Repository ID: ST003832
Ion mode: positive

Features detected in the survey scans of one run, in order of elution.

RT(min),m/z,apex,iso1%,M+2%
11.05,706.797,8.5e4,-,-
11.05,173.056,8.3e4,-,-
11.05,413.103,7.9e4,-,-
11.05,308.076,6.1e4,-,-
11.05,182.045,5.6e4,-,-
11.05,360.139,5.4e4,-,-
11.05,988.712,4.9e4,-,-
11.05,274.055,4.6e4,-,-
11.05,193.133,4.1e4,-,-
11.05,329.061,3.9e4,-,-
11.08,342.102,3.4e5,14,-
11.08,705.938,3.1e5,-,-
11.08,192.050,2.3e5,-,-
11.08,463.112,1.9e5,22,-
11.08,525.030,1.6e5,-,-
11.08,905.734,1.2e5,-,-
11.08,546.999,1.2e5,-,-
11.08,278.087,1.2e5,-,-
11.08,753.970,9.2e4,-,-
11.08,350.062,9.1e4,-,-
11.08,629.943,8.1e4,-,-
11.08,560.924,7.7e4,-,-
11.08,824.260,6.8e4,-,-
11.08,410.122,5.3e4,-,-
11.08,563.922,4.9e4,-,-
11.08,996.508,4.4e4,-,-
11.08,259.044,4.0e4,-,-
11.10,706.224,4.6e5,-,-
11.10,348.070,3.6e5,-,-
11.10,84.044,2.5e5,-,-
11.10,190.035,1.6e5,-,-
11.10,906.190,1.5e5,-,-
11.10,137.059,1.3e5,-,-
11.10,601.952,1.1e5,-,-
11.10,705.794,1.1e5,-,-
11.10,294.081,1.1e5,-,-
11.10,200.040,1.0e5,-,-
11.10,759.974,1.0e5,-,-
11.10,324.092,8.7e4,-,-
11.10,231.061,7.7e4,-,-
11.10,618.573,7.3e4,-,-
11.10,228.123,6.6e4,-,-
11.10,832.174,6.4e4,-,-
11.10,305.050,5.8e4,-,-
11.10,81.998,4.9e4,-,-
11.10,591.004,4.5e4,-,-
11.10,313.051,4.5e4,-,-
11.10,257.044,4.3e4,-,-
11.10,146.045,4.2e4,-,-
11.10,408.106,4.1e4,-,-
11.10,180.045,4.1e4,-,-
11.12,241.067,7.6e4,-,-
11.12,144.029,7.3e4,-,-
11.12,454.997,6.6e4,-,-
11.12,216.018,5.8e4,-,-
11.12,240.142,4.7e4,-,-
11.12,213.094,4.6e4,-,-
11.12,128.034,4.5e4,-,-
11.12,323.108,4.1e4,-,-
11.15,207.061,2.2e5,-,-
11.15,333.045,1.8e5,-,-
11.15,831.839,1.2e5,-,-
11.15,823.928,1.1e5,-,-
11.15,350.073,1.0e5,-,-
11.15,165.051,1.0e5,-,-
11.15,905.641,9.6e4,-,-
11.15,349.087,8.8e4,-,-
11.15,365.082,8.2e4,-,-
11.15,364.098,6.8e4,-,-
11.15,162.040,6.4e4,-,-
11.15,382.097,5.7e4,-,-
11.15,344.082,5.6e4,-,-
11.15,97.027,4.9e4,-,-
11.15,189.051,4.5e4,-,-
11.15,452.103,4.5e4,-,-
11.15,319.029,4.1e4,-,-
11.15,219.050,4.1e4,-,-
11.17,208.045,1.8e5,-,-
11.17,266.088,1.2e5,-,-
11.17,191.019,1.1e5,-,-
11.17,620.197,9.5e4,-,-
11.17,907.464,8.2e4,-,-
11.17,426.090,6.8e4,-,-
11.17,826.838,6.1e4,-,-
11.17,296.131,4.3e4,-,-
11.20,422.035,3.6e5,-,-
11.20,585.086,3.4e5,22,-
11.20,481.123,2.6e5,21,-
11.20,905.825,1.7e5,-,-
11.20,340.087,1.5e5,-,-
11.20,618.447,1.5e5,-,-
11.20,832.007,1.4e5,-,-
11.20,279.071,7.8e4,-,-
11.20,274.014,6.8e4,-,-
11.20,906.461,6.3e4,-,-
11.20,683.070,5.7e4,-,-
11.20,349.074,4.5e4,-,-
11.20,288.071,4.2e4,-,-
11.22,334.076,4.6e5,12,-
11.22,584.088,4.5e5,-,-
11.22,246.985,3.6e5,-,-
11.22,830.674,3.6e5,-,-
11.22,406.005,3.3e5,-,-
11.22,830.507,3.0e5,-,-
11.22,766.775,2.6e5,-,-
11.22,423.032,2.6e5,-,-
11.22,905.916,2.5e5,-,-
11.22,176.038,2.3e5,-,-
11.22,766.697,2.2e5,-,-
11.22,441.066,2.2e5,-,-
11.22,225.072,1.8e5,-,-
11.22,261.060,1.6e5,-,-
11.22,766.621,1.6e5,-,-
11.22,766.543,1.4e5,-,-
11.22,484.129,1.3e5,-,-
11.22,708.652,1.1e5,-,-
11.22,172.116,1.1e5,-,-
11.22,351.066,8.8e4,-,-
11.22,249.071,8.6e4,-,-
11.22,289.114,8.4e4,-,-
11.22,296.097,8.4e4,-,-
11.22,256.263,6.7e4,-,-
11.22,590.042,6.3e4,-,-
11.22,351.103,6.1e4,-,-
11.22,336.055,5.6e4,-,-
11.22,829.172,5.4e4,-,-
11.22,284.294,4.5e4,-,-
11.22,366.066,4.3e4,-,-
11.22,188.055,3.9e4,-,-
11.25,174.040,3.0e5,-,-
11.25,239.139,2.9e5,-,-
11.25,366.096,2.8e5,21,-
11.25,369.100,1.8e5,-,-
11.25,292.118,1.4e5,-,-
11.25,830.255,1.1e5,-,-
11.25,458.022,1.1e5,-,-
11.25,281.099,8.0e4,-,-
11.25,97.028,8.0e4,-,-
11.25,356.058,7.2e4,-,-
11.25,620.447,6.4e4,-,-
11.25,826.425,6.0e4,78,-
11.25,426.991,5.2e4,-,-
11.25,163.075,4.9e4,-,-
11.27,74.023,3.3e5,-,-
11.27,194.085,1.6e5,-,-
11.27,708.365,1.3e5,-,-
11.27,134.038,1.2e5,-,-
11.27,476.033,1.2e5,-,-
11.27,708.222,1.0e5,-,-
11.27,202.180,8.7e4,-,-
11.27,399.250,6.6e4,-,-
11.27,461.358,5.2e4,-,-
11.27,825.586,5.1e4,-,-
11.27,545.959,5.0e4,-,-
11.27,184.108,4.7e4,-,-
11.27,512.122,4.3e4,-,-
11.27,745.992,4.2e4,-,-
11.27,400.243,4.2e4,-,-
11.30,382.078,2.0e5,-,-
11.30,321.057,1.2e5,-,-
11.30,531.980,1.1e5,-,-
11.30,381.081,6.9e4,-,-
11.32,830.423,4.4e5,-,-
11.32,529.986,3.4e5,-,-
11.32,364.065,2.4e5,-,-
11.32,620.071,1.6e5,-,-
11.32,619.946,1.4e5,-,-
11.32,343.039,1.3e5,-,-
11.32,177.057,1.1e5,-,-
11.32,201.064,9.9e4,-,-
11.32,589.043,7.6e4,-,-
11.32,712.006,6.8e4,-,-
11.32,111.055,6.6e4,-,-
11.32,261.036,4.3e4,-,-
11.32,649.176,4.3e4,-,-
11.35,132.042,3.5e5,-,-
11.35,830.756,2.9e5,33,-
11.35,744.081,2.8e5,23,-
11.35,830.340,2.2e5,108,-
11.35,906.007,2.2e5,-,-
11.35,707.012,2.1e5,56,38
11.35,157.061,1.9e5,-,-
11.35,831.924,1.8e5,-,-
11.35,708.509,1.4e5,57,-
11.35,705.794,1.3e5,-,-
11.35,70.029,1.1e5,-,-
11.35,708.795,1.1e5,-,-
11.35,100.112,1.0e5,-,-
11.35,223.105,9.8e4,-,-
11.35,222.108,9.6e4,-,-
11.35,996.507,7.3e4,-,-
11.35,538.083,5.8e4,-,-
11.35,241.154,5.5e4,-,-
11.35,421.335,4.6e4,-,-
11.35,274.274,3.9e4,-,-
11.37,131.045,2.9e5,-,-
11.37,216.003,2.8e5,-,-
11.37,215.006,2.4e5,-,-
11.37,906.097,1.8e5,-,-
11.37,706.014,1.7e5,-,-
